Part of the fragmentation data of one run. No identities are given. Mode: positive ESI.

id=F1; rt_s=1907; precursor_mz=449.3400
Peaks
104.9919: 162
109.1020: 142
115.0761: 234
115.1404: 112
123.0817: 119
133.0864: 233
177.0933: 116
215.0666: 117
221.0545: 810
221.0778: 164
258.3167: 133
293.0157: 126
310.0922: 123
335.1233: 999
337.2327: 189
346.3093: 170
369.3017: 137
389.1935: 237
431.3103: 184
END

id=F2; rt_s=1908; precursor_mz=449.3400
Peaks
99.1362: 59
133.0775: 60
141.1380: 142
221.1573: 52
239.1795: 146
276.9704: 60
289.0646: 92
290.1422: 157
291.1609: 207
299.2923: 81
307.3113: 58
308.3181: 67
309.2587: 81
319.1960: 58
333.2565: 49
335.1904: 361
337.3598: 61
343.4160: 57
347.3134: 50
349.2275: 63
361.3124: 113
363.9492: 54
367.2626: 71
369.3430: 139
375.2727: 83
387.4268: 54
389.2211: 326
390.1835: 54
391.2523: 284
403.3931: 96
405.4259: 107
407.2711: 61
413.3905: 150
431.3905: 999
432.3081: 244
440.2300: 76
END

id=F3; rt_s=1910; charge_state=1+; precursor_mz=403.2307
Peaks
283.2635: 999
284.2669: 207
384.2286: 65
END

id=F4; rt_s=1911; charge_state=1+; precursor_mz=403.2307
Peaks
273.1730: 21
283.2809: 999
284.2767: 235
329.1699: 264
343.2202: 27
361.2283: 28
384.2922: 49
385.3080: 101
386.3285: 25
END

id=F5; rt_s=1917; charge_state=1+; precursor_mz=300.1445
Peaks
95.0981: 39
113.1199: 29
133.1100: 30
143.1275: 30
155.1835: 38
168.0595: 29
170.0818: 28
187.0766: 38
199.1503: 485
200.0738: 336
201.0884: 25
202.1023: 22
204.1811: 20
211.1557: 84
212.2275: 44
214.9563: 53
224.2785: 33
225.2066: 47
226.1932: 28
237.2755: 32
240.2658: 215
243.1840: 37
244.1503: 51
254.2805: 159
257.2405: 48
258.2598: 139
259.0347: 46
264.0659: 110
265.2693: 87
281.2024: 89
282.2252: 877
283.1720: 999
283.8233: 43
END

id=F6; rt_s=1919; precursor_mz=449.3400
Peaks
101.1395: 102
113.0591: 116
115.0746: 118
128.0049: 89
133.0862: 335
154.9125: 86
161.0139: 95
179.0703: 110
214.7534: 99
221.0554: 652
261.1482: 109
293.2366: 103
306.7836: 86
335.1233: 999
387.2776: 114
389.1602: 82
389.1944: 88
419.4311: 92
431.3245: 136
END

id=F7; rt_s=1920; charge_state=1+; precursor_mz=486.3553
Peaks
90.9768: 312
97.9448: 328
151.1696: 285
163.8576: 302
175.9591: 309
244.7646: 377
249.1520: 363
255.2347: 459
265.1396: 377
268.9716: 348
270.1155: 394
283.2647: 999
311.2979: 492
322.3117: 396
324.7180: 319
325.1628: 320
END

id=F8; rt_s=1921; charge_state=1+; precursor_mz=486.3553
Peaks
242.2836: 23
253.2349: 27
255.2166: 32
265.1110: 28
283.2631: 47
298.1606: 22
326.2004: 26
328.3195: 33
336.3159: 24
355.1631: 24
360.2037: 27
367.3810: 28
368.2727: 25
371.2114: 30
372.2606: 28
399.2686: 999
400.2703: 32
401.2015: 149
410.3971: 35
412.1796: 30
413.2020: 32
414.2468: 34
422.5096: 21
423.2602: 21
426.2958: 154
427.4236: 41
428.2599: 85
442.2737: 43
444.2011: 24
450.0673: 42
451.2365: 82
456.3804: 26
459.4726: 24
468.2783: 516
469.2674: 419
477.4363: 38
END

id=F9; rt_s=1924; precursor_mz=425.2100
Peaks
123.1554: 59
137.1159: 36
175.1331: 36
179.1312: 29
181.1649: 30
193.1948: 36
195.1709: 33
209.1570: 37
235.1333: 33
237.0929: 51
239.2827: 42
251.1831: 33
253.1398: 37
267.1098: 32
279.2076: 34
281.1146: 57
293.1417: 42
295.1652: 86
309.2520: 57
311.2617: 47
323.2344: 34
325.3978: 30
337.2745: 76
343.2050: 45
351.3564: 61
365.1868: 999
366.3832: 52
367.2432: 116
369.2431: 39
379.3232: 57
381.3068: 42
383.1725: 56
389.2063: 62
406.3321: 107
407.2751: 535
408.3938: 210
END

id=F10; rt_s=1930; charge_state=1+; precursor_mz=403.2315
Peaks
273.0866: 22
283.3030: 999
284.2584: 234
329.1225: 253
343.0508: 30
361.1955: 37
384.3079: 47
385.2948: 117
386.2299: 32
END

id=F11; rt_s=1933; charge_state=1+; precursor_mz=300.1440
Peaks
98.8697: 26
102.0790: 32
114.0728: 24
123.1665: 55
143.0853: 29
146.1874: 27
169.1471: 31
173.0406: 32
198.1098: 38
199.1381: 500
200.0920: 232
203.2321: 26
211.2529: 48
212.2673: 38
223.2606: 29
225.2226: 64
226.0773: 82
227.1786: 43
228.1735: 24
239.2497: 30
240.1889: 209
241.2060: 41
242.2852: 42
243.2653: 47
244.2353: 99
254.1258: 85
255.1032: 63
256.2228: 24
258.1103: 176
259.1158: 62
264.1984: 56
265.1642: 58
271.3405: 34
281.1111: 111
282.1980: 806
283.2368: 999
END

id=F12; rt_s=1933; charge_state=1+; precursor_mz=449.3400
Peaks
92.9944: 154
133.0870: 417
147.8086: 161
221.0555: 874
222.1694: 153
223.0921: 176
282.0559: 181
335.1244: 999
337.2289: 235
361.3119: 160
389.1653: 200
389.2254: 155
431.3057: 196
431.3625: 160
END

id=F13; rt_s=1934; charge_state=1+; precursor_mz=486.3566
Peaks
94.0466: 451
102.0563: 357
123.0409: 618
187.1277: 496
235.9788: 363
255.8580: 394
281.1369: 717
283.2639: 999
326.8146: 442
340.1891: 515
364.0033: 393
428.0484: 453
END

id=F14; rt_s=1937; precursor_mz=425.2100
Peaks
123.1193: 55
181.0982: 39
211.0862: 35
223.1696: 49
225.0262: 34
237.1461: 60
239.2134: 36
251.0544: 55
253.2546: 30
265.2104: 31
267.2417: 60
281.2299: 67
293.2138: 51
295.1276: 112
305.2055: 31
307.2051: 37
309.2351: 38
311.1383: 40
323.1752: 38
325.2573: 46
337.2626: 86
343.1239: 67
351.1740: 50
363.4067: 42
365.2050: 999
366.2480: 36
367.1857: 138
369.2360: 59
379.2000: 77
381.1120: 70
383.2024: 62
389.3322: 83
397.0450: 53
406.3223: 130
407.2900: 589
408.3222: 201
END

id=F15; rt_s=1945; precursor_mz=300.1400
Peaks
111.0622: 47
128.0696: 42
131.1041: 22
137.1392: 30
155.0944: 58
168.2033: 59
182.2028: 21
187.1700: 26
193.9812: 21
199.0877: 574
200.1143: 401
209.1373: 36
215.2715: 25
220.1720: 31
225.0493: 47
226.2304: 60
228.2326: 32
236.2721: 27
237.2128: 39
240.1438: 277
241.2901: 145
242.1078: 62
243.2417: 34
244.1023: 41
254.1271: 126
255.1627: 24
256.1414: 65
257.2998: 61
258.2034: 94
258.8858: 39
264.1561: 74
265.3071: 96
272.0779: 84
282.2188: 823
283.1880: 999
283.8478: 34
END

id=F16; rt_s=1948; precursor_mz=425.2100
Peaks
123.1265: 45
137.0621: 37
181.0830: 38
209.0707: 36
221.2234: 39
233.2395: 44
237.1143: 53
239.1979: 59
251.1274: 41
253.1890: 44
265.2296: 49
267.1796: 42
281.2628: 65
293.0639: 47
295.1423: 107
309.2754: 36
311.2705: 50
323.3805: 34
325.2534: 37
337.1956: 67
339.2448: 41
343.2003: 44
351.2091: 53
363.2734: 34
364.2587: 36
365.2088: 999
366.3603: 50
367.2744: 104
369.2272: 52
379.3038: 60
381.1843: 39
383.3144: 58
389.2898: 65
406.3758: 120
407.3372: 469
408.3533: 211
END

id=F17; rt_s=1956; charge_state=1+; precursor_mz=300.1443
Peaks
81.0981: 23
122.1600: 22
124.0443: 30
154.1116: 50
155.1673: 54
160.1708: 44
170.0774: 31
179.2138: 27
182.1319: 29
199.0259: 526
200.0894: 391
204.1867: 25
205.1380: 25
211.2226: 55
215.1138: 22
225.2014: 56
226.1233: 91
236.1659: 30
237.1483: 90
238.1511: 53
239.0582: 30
240.2598: 187
241.2368: 61
242.0953: 93
244.2422: 72
254.1626: 130
255.3198: 30
256.2245: 29
259.0760: 57
264.1790: 30
265.2064: 80
272.3147: 44
273.2127: 42
277.2424: 26
282.2104: 743
283.2338: 999
END

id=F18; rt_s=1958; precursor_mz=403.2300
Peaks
283.2637: 999
284.2672: 202
384.2288: 54
END

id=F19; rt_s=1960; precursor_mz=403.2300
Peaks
273.2064: 24
283.2823: 999
284.2960: 220
329.1239: 240
343.1470: 32
361.2395: 30
367.2600: 26
384.3613: 54
385.3192: 107
386.3060: 33
END

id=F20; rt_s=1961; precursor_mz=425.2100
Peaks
123.1105: 46
137.1351: 35
181.1002: 39
193.1251: 44
209.0262: 42
223.1622: 34
237.1052: 41
251.0927: 46
253.1504: 41
265.0978: 36
267.0075: 54
279.2332: 35
281.1845: 70
293.1839: 49
294.9778: 122
309.2022: 48
313.2513: 46
321.1736: 44
323.2280: 51
325.2578: 35
337.0959: 90
343.2454: 68
351.0554: 77
363.2122: 38
365.1284: 994
366.2917: 42
367.1552: 94
369.2280: 62
379.2708: 65
381.3178: 55
383.2659: 62
389.2677: 77
406.4208: 147
407.2941: 525
408.2996: 216
425.2129: 999
END

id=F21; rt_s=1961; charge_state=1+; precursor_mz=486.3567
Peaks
106.0516: 336
115.0000: 296
116.0582: 315
173.0296: 348
255.2317: 475
257.8608: 311
283.2621: 999
297.1658: 325
316.0831: 368
331.9482: 404
393.7035: 323
462.5206: 394
END

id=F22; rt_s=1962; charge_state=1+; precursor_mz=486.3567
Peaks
123.0749: 27
203.1403: 27
233.0001: 22
280.2321: 23
283.2614: 21
311.3339: 35
313.3083: 22
337.2334: 28
339.2091: 22
345.1454: 32
354.1713: 26
367.3830: 52
371.3335: 29
385.2593: 27
397.1824: 29
398.2713: 52
399.2480: 999
400.4714: 55
401.1656: 149
409.4111: 41
410.3394: 35
412.3355: 23
426.0695: 211
427.2689: 68
428.2845: 122
441.4372: 41
442.3352: 64
444.5172: 33
445.3652: 28
450.2179: 59
451.3323: 122
467.3471: 72
468.3968: 478
469.3169: 492
477.4180: 59
478.0333: 24
END

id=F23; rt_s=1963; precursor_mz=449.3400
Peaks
133.1139: 54
141.1071: 238
205.1164: 44
239.2455: 117
263.1492: 78
289.1328: 80
290.2339: 117
291.2607: 227
299.3549: 50
307.0902: 50
308.2255: 51
309.2419: 125
319.1992: 82
335.1744: 436
337.2676: 56
343.3724: 44
345.2898: 51
349.2181: 75
361.3582: 95
363.8959: 87
367.1471: 77
369.4387: 126
375.2567: 55
387.3853: 77
389.3770: 385
391.2452: 238
393.2469: 69
403.4039: 131
405.3312: 97
407.1619: 71
413.3043: 137
414.2913: 72
430.6516: 184
431.3805: 999
432.3201: 208
440.6927: 73
END

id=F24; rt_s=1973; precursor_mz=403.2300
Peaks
283.2917: 999
284.3043: 206
329.1936: 269
343.1699: 34
361.2444: 29
384.3257: 46
385.2870: 110
386.3877: 31
END

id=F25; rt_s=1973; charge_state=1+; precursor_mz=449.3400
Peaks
141.1407: 127
239.1261: 134
263.1525: 51
277.2166: 66
279.2875: 58
288.9072: 67
290.1165: 128
291.2606: 239
305.2645: 49
308.2290: 64
309.2614: 67
319.1195: 101
333.3003: 54
335.1619: 496
343.3393: 85
345.1781: 53
346.3515: 63
347.2836: 61
349.3407: 58
361.2322: 113
367.2473: 85
369.3489: 111
375.2885: 53
387.4037: 86
389.3628: 393
390.4544: 75
391.2025: 316
392.4123: 55
403.4442: 118
404.3265: 52
405.2991: 137
413.2799: 132
414.3941: 87
421.2375: 61
431.3374: 999
432.2123: 307
END

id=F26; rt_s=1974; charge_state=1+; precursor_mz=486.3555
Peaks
106.0495: 479
205.9854: 379
255.2340: 757
265.1414: 694
283.2661: 999
311.2943: 662
329.1758: 560
343.1238: 490
402.2663: 359
403.4402: 370
426.2765: 319
END

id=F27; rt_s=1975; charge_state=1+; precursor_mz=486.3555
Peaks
123.0868: 26
165.1513: 33
239.0610: 32
255.2895: 34
256.1833: 27
283.2373: 47
315.3533: 30
326.2411: 24
354.2083: 24
355.2196: 35
367.3479: 41
396.1060: 48
399.2591: 999
400.1288: 44
401.1581: 169
404.1580: 35
411.2690: 41
412.3084: 38
425.3884: 59
426.3776: 155
427.2807: 59
428.3002: 148
429.3154: 52
440.4261: 24
441.4184: 64
442.3107: 32
450.1528: 53
451.2986: 81
456.2941: 33
467.3740: 116
468.3132: 400
469.2957: 508
469.9305: 36
476.5478: 42
477.5644: 98
478.4283: 45
END

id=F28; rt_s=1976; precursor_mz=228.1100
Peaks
125.1120: 20
130.0260: 23
140.1361: 45
142.1675: 22
152.1968: 36
154.1291: 22
167.9685: 999
169.1122: 144
170.0886: 719
175.1463: 68
181.1857: 35
182.1204: 94
185.9317: 273
186.9961: 463
187.9806: 113
192.2259: 120
193.2484: 158
199.1082: 42
204.0982: 41
204.9930: 44
206.0833: 21
209.1536: 106
210.2114: 535
211.1451: 358
END

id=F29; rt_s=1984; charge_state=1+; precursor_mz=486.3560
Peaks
238.2335: 23
255.2809: 28
258.0537: 28
283.2311: 30
300.2484: 24
313.1157: 30
337.2136: 25
351.2843: 28
356.3618: 30
360.4278: 31
369.2695: 39
384.3342: 36
386.1721: 28
397.2889: 33
398.0986: 33
399.2773: 999
400.2765: 24
401.0863: 175
410.2168: 24
412.2775: 28
423.3310: 34
426.1934: 187
427.1860: 57
428.3933: 104
430.3992: 27
440.1624: 23
441.3442: 57
442.1639: 28
443.1342: 24
444.2048: 39
450.2696: 71
451.3245: 103
467.4388: 78
468.3710: 545
469.2688: 544
477.7101: 52
END

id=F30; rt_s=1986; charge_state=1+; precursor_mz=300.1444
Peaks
138.0718: 20
142.1393: 26
154.1019: 36
158.0876: 25
168.1731: 34
170.1476: 25
171.1401: 20
184.1193: 22
194.1478: 25
198.2092: 25
199.2055: 491
200.2065: 327
211.2179: 57
212.1141: 26
215.1327: 30
218.1232: 44
225.2388: 46
227.1900: 24
238.2401: 26
240.2406: 219
241.2263: 59
242.2097: 39
243.2727: 65
254.2571: 101
255.2376: 22
256.1520: 104
258.2196: 117
259.0401: 36
264.2102: 69
265.2483: 59
268.2702: 68
272.1148: 129
276.9568: 27
281.3193: 39
282.2570: 698
283.1745: 999
END

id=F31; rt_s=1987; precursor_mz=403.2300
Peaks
283.2826: 999
284.2908: 202
329.1253: 262
343.2346: 30
361.2085: 25
367.2463: 24
384.2577: 46
385.2851: 111
386.2821: 30
END

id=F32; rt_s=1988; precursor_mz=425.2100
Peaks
123.1558: 43
193.0134: 28
220.9791: 32
223.1230: 33
225.1831: 27
237.2191: 66
239.1766: 45
251.1556: 41
253.2151: 34
267.1783: 42
281.1177: 48
293.0316: 38
295.2127: 109
307.2085: 38
309.2274: 41
311.2081: 34
321.2805: 56
323.2191: 36
325.2161: 36
334.9658: 28
337.2963: 75
340.1456: 29
343.1226: 53
351.2600: 49
363.0870: 37
364.1812: 40
365.2173: 999
367.1509: 95
369.1508: 48
379.2549: 54
381.3293: 43
383.4062: 34
389.3900: 82
406.4024: 136
407.3029: 524
408.3578: 177
END

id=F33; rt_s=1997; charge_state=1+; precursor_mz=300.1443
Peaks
104.0985: 20
107.9712: 21
123.0519: 29
128.1494: 36
155.0173: 24
168.1245: 22
169.2094: 39
170.1261: 21
180.1574: 20
192.9453: 23
194.1350: 20
196.1336: 21
199.0510: 456
200.1261: 268
205.0396: 20
220.0081: 20
222.1309: 22
226.1468: 65
237.1869: 43
239.1600: 32
240.2357: 135
242.2260: 56
243.2048: 73
244.1561: 44
252.9524: 56
254.1960: 126
257.2793: 57
264.2974: 70
265.1548: 70
268.3220: 23
271.1800: 34
272.0251: 33
281.2367: 53
282.1588: 800
283.2425: 999
END

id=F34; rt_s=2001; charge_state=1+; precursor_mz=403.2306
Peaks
283.2635: 999
284.2669: 216
384.2285: 71
385.2322: 22
END

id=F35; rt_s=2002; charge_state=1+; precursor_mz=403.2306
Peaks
273.1338: 22
283.2778: 999
284.3018: 206
329.1567: 283
343.1855: 26
361.1992: 33
384.3087: 45
385.3267: 105
386.3472: 28
END

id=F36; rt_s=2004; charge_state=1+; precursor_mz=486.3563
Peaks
106.0502: 666
122.0263: 462
145.9313: 452
283.2629: 999
307.8678: 498
311.2935: 694
329.1698: 565
408.8190: 486
425.1739: 572
440.4022: 520
445.4830: 563
446.3345: 549
END

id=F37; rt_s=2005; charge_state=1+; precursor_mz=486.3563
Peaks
227.1278: 33
255.2045: 33
283.2731: 44
297.2240: 24
323.3362: 23
329.2581: 27
338.2334: 25
360.3777: 29
367.3875: 25
368.2754: 24
372.3526: 22
396.3173: 29
398.2595: 56
399.2550: 999
400.4892: 25
401.2040: 112
404.2407: 24
410.2782: 26
411.3853: 28
412.3593: 29
423.3794: 37
424.3571: 24
425.3311: 70
426.2255: 116
427.2059: 49
428.2214: 61
440.3111: 27
441.4001: 36
442.3276: 40
444.2593: 37
450.0396: 55
451.2139: 110
458.4620: 24
467.7242: 83
468.3407: 414
469.2453: 372
END

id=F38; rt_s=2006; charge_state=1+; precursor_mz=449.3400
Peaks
133.1392: 80
141.1801: 172
239.1660: 159
276.9891: 58
289.1488: 110
290.1538: 138
291.1333: 146
305.1238: 94
307.2535: 68
308.3393: 71
309.2905: 94
319.1313: 110
333.1994: 81
335.1688: 410
337.2981: 67
343.2163: 59
349.2776: 89
361.3432: 148
364.0717: 67
367.1513: 73
369.2861: 105
375.1455: 103
387.4499: 99
389.2733: 323
390.2447: 70
391.2107: 304
403.4434: 118
404.3984: 58
405.2361: 195
407.2840: 94
413.3511: 134
414.2576: 77
422.4365: 79
430.4198: 137
431.4330: 999
432.3761: 249
END

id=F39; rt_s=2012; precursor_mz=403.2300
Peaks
273.1701: 22
283.2802: 999
284.2487: 217
329.1484: 245
343.2194: 31
345.0487: 20
361.2015: 33
384.3674: 50
385.2972: 113
386.2648: 21
END

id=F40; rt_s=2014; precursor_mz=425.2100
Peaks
123.1549: 49
137.1515: 31
175.1856: 39
181.1463: 29
193.2121: 36
209.0274: 36
211.2158: 26
225.1489: 30
237.1788: 47
239.1515: 31
241.2647: 29
251.2147: 49
253.1495: 38
267.1773: 55
281.2240: 65
291.2441: 30
293.1898: 40
295.1180: 109
309.2020: 38
311.2088: 34
323.3471: 32
337.2758: 77
343.1081: 43
351.2184: 52
363.3390: 36
365.1825: 999
366.2918: 27
367.1370: 165
369.1984: 40
379.2825: 66
381.2112: 52
383.0484: 57
389.3887: 61
406.2911: 79
407.2665: 463
408.2933: 214
END

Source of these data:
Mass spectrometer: LTQ Velos ETD
Run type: blank
Method: LC-MS/MS lipidomics, positive mode
Title: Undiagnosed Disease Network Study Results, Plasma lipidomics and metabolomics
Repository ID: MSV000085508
